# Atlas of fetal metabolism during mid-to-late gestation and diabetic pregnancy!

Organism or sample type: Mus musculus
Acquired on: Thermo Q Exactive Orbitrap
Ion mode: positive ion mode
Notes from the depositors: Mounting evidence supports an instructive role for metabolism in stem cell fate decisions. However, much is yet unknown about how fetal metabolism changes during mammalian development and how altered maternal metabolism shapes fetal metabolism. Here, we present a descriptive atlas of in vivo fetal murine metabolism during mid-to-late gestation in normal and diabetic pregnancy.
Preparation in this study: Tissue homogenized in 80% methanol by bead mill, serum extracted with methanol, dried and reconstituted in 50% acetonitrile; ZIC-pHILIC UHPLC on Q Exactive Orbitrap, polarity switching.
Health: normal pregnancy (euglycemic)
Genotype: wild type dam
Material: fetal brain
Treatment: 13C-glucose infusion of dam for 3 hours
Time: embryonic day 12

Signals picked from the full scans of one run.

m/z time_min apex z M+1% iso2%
212.0614 12.56 1.0e5 1 9 -
789.2495 12.56 9.3e4 1 36 -
213.0940 12.56 8.7e4 - - -
276.0705 12.56 8.7e4 - - -
212.0554 12.56 6.2e4 - - -
286.0547 12.56 5.9e4 - - -
194.0443 12.56 5.3e4 - - -
147.1205 12.56 5.0e4 - - -
687.1091 12.56 4.9e4 - - -
212.1360 12.56 4.6e4 - - -
533.1628 12.56 4.4e4 - - -
258.0600 12.56 4.1e4 - - -
986.1934 12.56 4.0e4 - - -
679.2684 12.56 4.0e4 1 32 -
326.0890 12.56 3.9e4 - - -
490.1490 12.56 3.4e4 1 40 -
212.0689 12.56 3.4e4 - - -
147.0979 12.56 3.3e4 - - -
811.2221 12.56 3.3e4 - - -
380.1901 12.56 3.0e4 - - -
216.6310 12.56 2.9e4 - - -
130.0495 12.56 2.5e4 - - -
385.2431 12.56 2.5e4 - - -
73.9024 12.56 2.4e4 - - -
432.2546 12.56 1.7e4 - - -
80.5182 12.56 1.7e4 - - -
348.0713 12.56 1.5e4 - - -
157.1696 12.56 1.2e4 - - -
133.0857 12.56 1.1e4 - - -
154.0859 12.56 1.0e4 - - -
338.3405 12.56 9.3e3 - - -
169.0855 12.56 8.6e3 - - -
174.1485 12.56 8.4e3 - - -
226.1793 12.56 7.5e3 - - -
360.0313 12.62 2.2e5 1 12 -
251.1593 12.62 2.0e5 - - -
425.1386 12.62 1.9e5 1 18 -
212.0134 12.62 8.2e4 - - -
492.1815 12.62 6.9e4 - - -
257.1792 12.62 6.8e4 - - -
